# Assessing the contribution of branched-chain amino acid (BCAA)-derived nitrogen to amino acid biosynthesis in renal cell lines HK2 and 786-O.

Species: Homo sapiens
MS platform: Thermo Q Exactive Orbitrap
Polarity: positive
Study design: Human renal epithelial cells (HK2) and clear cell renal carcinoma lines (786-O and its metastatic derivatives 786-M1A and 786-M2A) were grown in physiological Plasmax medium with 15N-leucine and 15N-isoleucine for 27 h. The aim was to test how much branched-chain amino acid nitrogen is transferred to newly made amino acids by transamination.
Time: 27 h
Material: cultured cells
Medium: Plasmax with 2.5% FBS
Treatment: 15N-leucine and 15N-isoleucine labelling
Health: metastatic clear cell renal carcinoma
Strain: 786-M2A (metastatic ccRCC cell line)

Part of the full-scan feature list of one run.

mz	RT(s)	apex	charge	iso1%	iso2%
212.105	398	2.6e5	-	-	-
204.086	398	1.8e5	-	-	-
188.070	398	1.7e5	-	-	-
280.164	398	1.7e5	-	-	-
256.164	398	1.7e5	-	-	-
320.242	398	1.6e5	-	-	-
116.038	398	1.5e5	-	-	-
185.128	398	1.4e5	-	-	-
388.225	398	1.4e5	-	-	-
104.107	398	1.4e5	-	-	-
198.112	398	1.3e5	-	-	-
152.056	398	1.3e5	-	-	-
165.113	398	1.3e5	-	-	-
115.094	398	1.2e5	-	-	-
251.174	398	1.1e5	-	-	-
158.980	398	1.0e5	-	-	-
196.864	398	1.0e5	-	-	-
254.823	398	1.0e5	-	-	-
316.775	398	9.2e4	-	-	-
260.221	398	9.0e4	-	-	-
116.143	399	2.5e5	-	-	-
284.098	399	2.1e5	-	-	-
262.143	399	1.5e5	-	-	-
212.062	399	1.5e5	-	-	-
228.122	399	1.1e5	-	-	-
97.039	399	1.0e5	-	-	-
612.180	399	9.0e4	-	-	-
462.145	399	8.5e4	-	-	-
129.127	399	8.5e4	-	-	-
214.098	400	3.0e5	-	-	-
212.084	400	2.9e5	-	-	-
313.982	400	1.8e5	-	-	-
142.122	400	1.5e5	-	-	-
212.108	400	1.1e5	-	-	-
164.136	400	9.8e4	-	-	-
105.074	400	9.6e4	-	-	-
261.089	400	9.5e4	-	-	-
133.098	400	9.1e4	-	-	-
112.120	400	8.5e4	-	-	-
239.148	402	1.5e5	-	-	-
116.067	403	4.0e5	-	-	-
212.086	403	2.6e5	-	-	-
190.049	403	1.3e5	-	-	-
247.166	403	1.0e5	-	-	-
203.052	403	1.0e5	-	-	-
396.007	403	1.0e5	-	-	-
180.086	404	1.4e5	-	-	-
107.070	404	1.2e5	-	-	-
202.179	404	1.1e5	-	-	-
236.112	404	9.9e4	-	-	-
114.127	405	2.3e5	-	-	-
600.465	405	1.0e5	-	-	-
151.032	405	9.1e4	-	-	-
220.177	407	8.4e4	-	-	-
212.125	408	1.3e5	-	-	-
229.154	408	1.3e5	-	-	-
548.063	408	9.9e4	-	-	-
418.552	409	1.9e5	-	-	-
724.010	409	1.7e5	-	-	-
473.552	409	1.4e5	-	-	-
128.107	409	1.2e5	-	-	-
262.127	409	9.2e4	-	-	-
290.001	409	8.5e4	-	-	-
654.070	410	1.1e5	-	-	-
439.381	410	1.1e5	-	-	-
502.049	410	1.0e5	-	-	-
392.050	410	1.0e5	-	-	-
722.047	410	9.1e4	-	-	-
302.070	412	3.0e5	-	-	-
343.004	412	2.4e5	-	-	-
341.007	412	1.4e5	-	-	-
89.071	412	1.4e5	-	-	-
337.049	412	1.3e5	-	-	-
144.101	412	8.5e4	-	-	-
304.299	413	1.4e5	-	-	-
452.043	414	2.3e5	-	-	-
364.550	414	1.2e5	-	-	-
471.555	414	1.2e5	-	-	-
470.557	414	1.1e5	-	-	-
483.407	414	9.8e4	-	-	-
79.227	416	2.9e5	-	-	-
79.005	416	2.5e5	-	-	-
666.052	416	1.7e5	-	-	-
177.054	416	1.4e5	-	-	-
527.433	416	1.2e5	-	-	-
162.074	416	1.1e5	-	-	-
114.055	416	1.1e5	-	-	-
128.070	416	1.1e5	-	-	-
606.059	417	3.1e5	-	-	-
397.043	417	2.1e5	-	-	-
502.013	417	1.5e5	-	-	-
232.042	417	1.5e5	-	-	-
230.045	417	1.4e5	-	-	-
162.148	417	1.4e5	-	-	-
498.055	418	2.3e5	-	-	-
339.047	418	2.0e5	-	-	-
507.043	418	1.8e5	-	-	-
552.058	419	1.2e6	-	-	-
442.058	419	1.1e6	1	15	-
554.055	419	1.0e6	-	-	-
287.043	419	8.6e5	-	-	-
662.058	419	7.5e5	-	-	-
550.061	419	6.7e5	-	-	-
603.064	419	5.9e5	1	42	-
389.055	419	5.9e5	-	-	-
720.016	419	5.9e5	-	-	-
79.229	419	3.4e5	-	-	-
419.550	419	2.8e5	-	-	-
506.007	419	1.8e5	-	-	-
449.047	419	1.6e5	-	-	-
552.557	419	1.5e5	-	-	-
285.046	421	1.1e6	-	-	-
495.061	421	9.8e5	-	-	-
553.057	421	8.8e5	-	-	-
283.049	421	8.6e5	-	-	-
718.019	421	6.9e5	-	-	-
551.059	421	5.5e5	-	-	-
656.067	421	4.8e5	-	-	-
445.053	421	4.0e5	-	-	-
664.055	421	3.4e5	-	-	-
79.007	421	2.8e5	-	-	-
79.449	421	2.3e5	-	-	-
601.067	421	1.8e5	-	-	-
78.785	421	1.6e5	-	-	-
179.040	422	9.6e5	-	-	-
177.043	422	8.3e5	-	-	-
450.046	422	8.2e5	-	-	-
556.052	422	4.4e5	1	26	-
714.025	422	3.6e5	-	-	-
79.451	422	2.6e5	-	-	-
447.049	422	2.4e5	-	-	-
174.991	422	1.7e5	-	-	-
79.671	422	1.4e5	-	-	-
79.673	422	1.4e5	-	-	-
607.058	423	1.0e6	1	28	67
660.061	423	8.7e5	-	-	-
658.064	423	8.1e5	-	-	-
555.053	423	5.9e5	-	-	-
395.046	423	5.9e5	-	-	-
716.022	423	5.7e5	-	-	-
722.013	423	4.5e5	-	-	-
723.049	423	3.5e5	-	-	-
611.052	423	2.7e5	-	-	-
181.037	423	2.5e5	-	-	-
289.040	423	2.4e5	-	-	-
500.052	423	1.9e5	-	-	-
417.553	423	1.7e5	-	-	-
78.784	423	1.1e5	-	-	-
505.046	424	5.1e5	-	-	-
504.010	424	1.9e5	-	-	-
345.001	424	1.9e5	-	-	-
94.065	426	2.3e5	-	-	-
156.983	427	3.4e5	-	-	-
91.054	427	1.9e5	-	-	-
125.107	427	1.0e5	-	-	-
198.010	428	5.0e5	-	-	-
118.065	428	3.5e5	-	-	-
121.064	428	1.4e5	-	-	-
144.065	428	1.3e5	-	-	-
119.049	430	1.1e6	-	-	-
162.052	430	9.0e5	-	-	-
333.029	430	4.9e5	-	-	-
158.081	430	1.7e5	-	-	-
390.987	430	1.4e5	-	-	-
203.052	431	8.8e5	-	-	-
98.984	431	6.0e5	-	-	-
261.089	431	3.5e5	-	-	-
327.157	431	2.6e5	-	-	-
256.164	431	1.4e5	-	-	-
223.107	432	3.8e5	-	-	-
512.414	432	1.7e5	-	-	-
106.086	433	8.5e4	-	-	-
103.039	435	9.2e5	-	-	-
123.055	435	3.4e5	-	-	-
139.017	436	2.5e5	-	-	-
91.988	437	1.2e5	-	-	-
354.284	438	2.8e5	-	-	-
162.138	440	1.1e6	-	-	-
98.984	441	6.9e5	-	-	-
165.119	441	6.1e5	-	-	-
142.122	441	2.5e5	-	-	-
85.027	441	1.4e5	-	-	-
162.080	442	5.6e5	-	-	-
162.143	442	5.3e5	-	-	-
139.017	442	4.9e5	-	-	-
162.151	442	3.9e5	-	-	-
162.144	442	3.9e5	-	-	-
195.122	442	3.8e5	-	-	-
162.070	442	3.5e5	-	-	-
220.181	442	2.4e5	-	-	-
193.143	443	3.5e5	-	-	-
394.351	443	3.5e5	-	-	-
97.039	443	1.2e5	-	-	-
108.080	445	2.4e5	-	-	-
452.393	445	2.1e5	-	-	-
162.196	445	1.8e5	-	-	-
468.388	446	2.3e5	-	-	-
147.120	446	1.9e5	-	-	-
166.057	446	1.9e5	-	-	-
162.137	447	6.5e5	-	-	-
